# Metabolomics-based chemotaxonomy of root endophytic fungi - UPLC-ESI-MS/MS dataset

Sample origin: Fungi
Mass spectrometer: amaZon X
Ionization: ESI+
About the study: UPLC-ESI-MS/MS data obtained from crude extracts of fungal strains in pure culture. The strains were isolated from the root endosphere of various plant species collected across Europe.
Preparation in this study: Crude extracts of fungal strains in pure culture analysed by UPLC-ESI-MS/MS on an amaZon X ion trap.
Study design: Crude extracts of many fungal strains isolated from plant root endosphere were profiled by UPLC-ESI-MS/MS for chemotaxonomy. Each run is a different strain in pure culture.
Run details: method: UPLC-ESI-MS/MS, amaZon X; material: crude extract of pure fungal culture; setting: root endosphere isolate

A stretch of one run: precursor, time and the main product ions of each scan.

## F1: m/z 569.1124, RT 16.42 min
# ProductMz,relative abundance
226.8343,21
283.2261,49
284.8936,21
285.2459,16
300.2563,16
311.1448,49
312.0762,38
371.0337,100
379.9595,25
383.0146,63
387.3657,17
444.9309,20
469.0536,17
485.9646,31
487.0642,16
524.0579,22
551.2261,39
551.3970,30
552.2827,19
553.0876,45
553.3020,32
567.2601,83

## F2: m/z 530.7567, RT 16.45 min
# ProductMz,relative abundance
160.9907,20
259.0843,19
291.9593,18
321.0797,24
326.9594,19
333.0714,37
348.8808,83
350.0410,32
403.0188,18
408.1172,23
434.2095,16
447.0562,18
448.8891,16
471.2090,15
474.1078,16
485.1468,22
485.9658,19
487.2101,15
511.2080,24
512.1163,23
515.2039,16
529.2291,100

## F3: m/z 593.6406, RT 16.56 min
# ProductMz,relative abundance
179.0217,29
242.9084,22
282.0840,45
327.8341,32
352.8970,40
358.0538,86
380.2719,65
383.9782,38
410.9285,38
429.8987,22
468.9805,60
492.1481,23
509.1474,62
510.0359,71
512.1450,51
512.9000,28
517.4594,42
533.3261,100
536.9906,21
547.3969,25
549.9905,36
575.2596,48

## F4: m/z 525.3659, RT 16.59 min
# ProductMz,relative abundance
176.9482,63
270.1196,100
271.0082,33
282.1155,25
283.0914,93
288.1468,27
292.9907,29
298.1438,22
299.2170,34
326.9951,36
339.0746,40
362.8968,21
378.9905,24
405.3029,21
411.1156,25
440.6870,47
478.2168,58
479.2451,51
495.4855,25
506.3289,18
508.2319,82
509.2278,77

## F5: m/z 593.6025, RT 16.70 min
# ProductMz,relative abundance
176.9904,30
226.8598,67
270.9590,25
279.0534,24
297.1467,30
346.9908,20
355.0241,55
367.1494,18
373.0225,22
374.9595,22
392.8995,31
509.2307,100
511.2941,46
512.0532,23
521.2094,39
527.2407,29
546.2534,38
548.1162,47
555.3457,42
557.1785,21
576.3032,43
577.1776,28

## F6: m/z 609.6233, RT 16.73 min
# ProductMz,relative abundance
250.9904,27
298.8656,29
299.9905,27
311.2936,100
339.0484,31
342.0842,32
349.9594,33
409.1155,28
427.0809,26
433.0222,36
471.0840,26
511.2721,34
525.0842,32
526.1376,92
527.8140,45
530.5215,31
539.3970,38
581.6158,35
589.8969,35
591.2881,39
592.4318,75
607.4335,66

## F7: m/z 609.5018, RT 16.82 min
# ProductMz,relative abundance
251.0217,80
311.1986,96
339.1396,65
346.9591,42
356.1032,66
368.3348,42
438.8967,34
483.7094,40
500.9811,45
503.9594,46
525.9309,46
526.5529,100
526.9929,68
528.7633,68
550.6163,49
563.0531,42
590.1863,59
590.6502,53
592.0536,55
592.3716,43
593.4907,40
607.3403,56

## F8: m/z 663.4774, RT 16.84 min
# ProductMz,relative abundance
220.9591,5
335.9706,5
425.8376,5
481.1043,6
495.0859,17
496.0289,10
523.3671,100
524.3988,5
543.2566,4
550.1948,8
551.1960,38
552.2045,9
580.2645,7
581.1937,16
602.5281,7
606.8704,5
607.2080,61
607.4011,10
608.2990,28
643.3657,8
644.6618,5
661.5008,48

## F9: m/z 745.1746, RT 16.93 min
# ProductMz,relative abundance
301.0848,11
307.8995,11
463.1337,100
464.0859,42
487.1805,23
489.2219,46
490.1218,10
515.2515,11
573.4335,14
592.3982,13
608.2538,15
623.1497,12
661.3549,23
663.4227,28
664.3731,55
698.4762,13
699.5194,12
699.7058,11
727.4070,21
728.4941,19
737.5847,11
743.4762,18

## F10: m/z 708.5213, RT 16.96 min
# ProductMz,relative abundance
283.1558,6
300.0680,6
426.1972,6
436.1469,11
452.1016,9
476.2453,19
477.0264,7
488.2257,11
551.4091,14
565.4780,27
566.3204,15
567.4093,7
584.3087,9
607.3143,35
608.3610,10
663.3927,100
664.3731,40
688.5753,8
690.4234,18
691.5757,7
692.4790,12
706.4911,15

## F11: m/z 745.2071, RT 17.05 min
# ProductMz,relative abundance
354.9904,17
430.7719,6
461.1004,7
463.0884,100
464.1169,19
469.2095,8
489.1550,39
490.3080,11
491.3054,6
517.2883,7
573.3907,12
575.4749,13
599.2874,6
603.4937,21
605.5634,20
661.2598,10
663.3109,6
664.4001,25
701.5326,15
727.4656,19
728.4097,10
743.4056,7

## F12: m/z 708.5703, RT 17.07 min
# ProductMz,relative abundance
300.1074,31
427.1774,32
451.9927,27
452.2270,38
453.1507,29
474.2129,24
479.1327,22
488.1329,38
489.1789,21
499.7097,29
551.3387,38
566.3894,100
567.4257,31
582.4261,24
587.3453,27
600.5012,37
607.2795,55
608.1453,24
663.3530,81
688.6901,22
690.5696,51
691.5325,24

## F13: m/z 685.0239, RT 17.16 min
# ProductMz,relative abundance
648.3205,3
648.6412,6
649.6465,4
666.6262,100
667.6100,52
668.5656,10

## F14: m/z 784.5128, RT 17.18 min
# ProductMz,relative abundance
376.0811,66
425.2162,39
476.0864,52
497.9910,39
502.2074,63
503.0540,36
512.1470,65
518.1161,50
519.2406,35
526.1742,41
527.0204,42
528.3950,49
529.2413,41
660.3657,55
685.2407,46
685.6813,35
701.0846,37
718.5845,39
722.6398,52
741.5243,80
764.6368,48
765.4346,100

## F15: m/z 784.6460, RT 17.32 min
# ProductMz,relative abundance
310.9280,40
417.1372,64
428.0843,48
467.1782,43
478.1160,41
481.1418,40
486.9283,44
503.3282,39
505.3017,52
511.1170,81
512.0771,37
601.3380,100
617.1478,35
659.4280,41
692.3970,43
722.6086,46
738.5529,41
753.5228,50
765.7373,88
766.5034,58
767.5180,39
782.6595,91

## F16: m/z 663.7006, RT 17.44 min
# ProductMz,relative abundance
238.8655,8
340.3029,6
380.0890,5
410.7720,10
467.0843,6
482.0239,7
495.1414,28
496.1142,15
497.2094,5
523.0253,6
523.3065,50
524.3390,6
528.3342,5
544.1926,9
551.1387,100
552.2013,16
553.1735,8
607.3237,91
608.2401,29
639.0002,8
646.3656,5
647.2651,6

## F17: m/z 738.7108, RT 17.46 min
# ProductMz,relative abundance
268.9279,21
275.9975,31
277.0424,71
403.2093,23
435.0494,22
496.1911,33
509.1940,20
548.2405,33
558.3022,100
559.3472,99
560.3954,100
582.1783,31
585.0532,28
599.2720,17
618.0079,29
619.7092,23
677.9120,20
693.6786,22
696.1786,22
718.1481,30
720.8381,80
721.3909,34

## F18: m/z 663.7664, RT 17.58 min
# ProductMz,relative abundance
335.9062,3
495.1205,22
496.0957,16
504.2104,3
523.1542,12
523.4396,8
524.3110,5
543.2771,4
549.1787,3
551.1429,64
552.1702,38
604.0227,6
607.2946,100
607.7281,6
608.2528,33
609.3654,4
623.8344,4
646.3347,4
647.4822,9
648.3052,3
648.5162,4

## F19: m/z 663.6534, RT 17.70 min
# ProductMz,relative abundance
285.3030,5
448.8033,5
495.1053,28
496.2010,10
497.1350,8
523.3647,16
524.3031,6
543.3867,12
550.4906,5
551.1235,58
551.2296,9
552.1938,26
553.3020,5
561.4915,12
579.2715,8
606.9143,6
607.3547,100
608.4384,29
616.0301,7
617.2747,4
647.2803,7
648.3654,8

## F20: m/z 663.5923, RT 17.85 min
# ProductMz,relative abundance
382.0529,12
394.8347,19
495.1628,20
495.9801,31
523.3774,28
524.4595,10
532.8041,14
550.9651,57
551.1543,100
551.4059,21
552.1598,72
553.2095,17
582.1787,10
590.4661,28
607.1429,80
607.3614,72
608.2629,48
615.8427,16
617.2119,19
641.0543,23
647.3226,17
648.3970,15

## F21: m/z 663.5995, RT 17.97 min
# ProductMz,relative abundance
223.8966,5
494.3430,13
495.0862,15
549.1556,3
551.1223,29
551.3559,14
551.7486,6
551.9357,11
552.1642,23
552.6533,4
553.1935,6
563.0842,5
599.8657,3
607.2910,100
608.1680,18
608.4700,9
609.2000,4
640.0220,4
645.0549,4
645.6151,4
647.2919,26
648.4626,4

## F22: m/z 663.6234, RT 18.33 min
# ProductMz,relative abundance
325.8345,4
327.8336,4
334.8584,4
424.1469,5
495.1565,15
495.9370,5
496.1253,8
496.9559,15
550.3346,17
551.1595,84
551.5111,8
552.2037,48
553.0222,10
553.3079,11
588.9282,10
607.3402,100
608.3279,8
609.2421,3
629.8344,4
637.3345,5
637.8043,8
647.6117,22
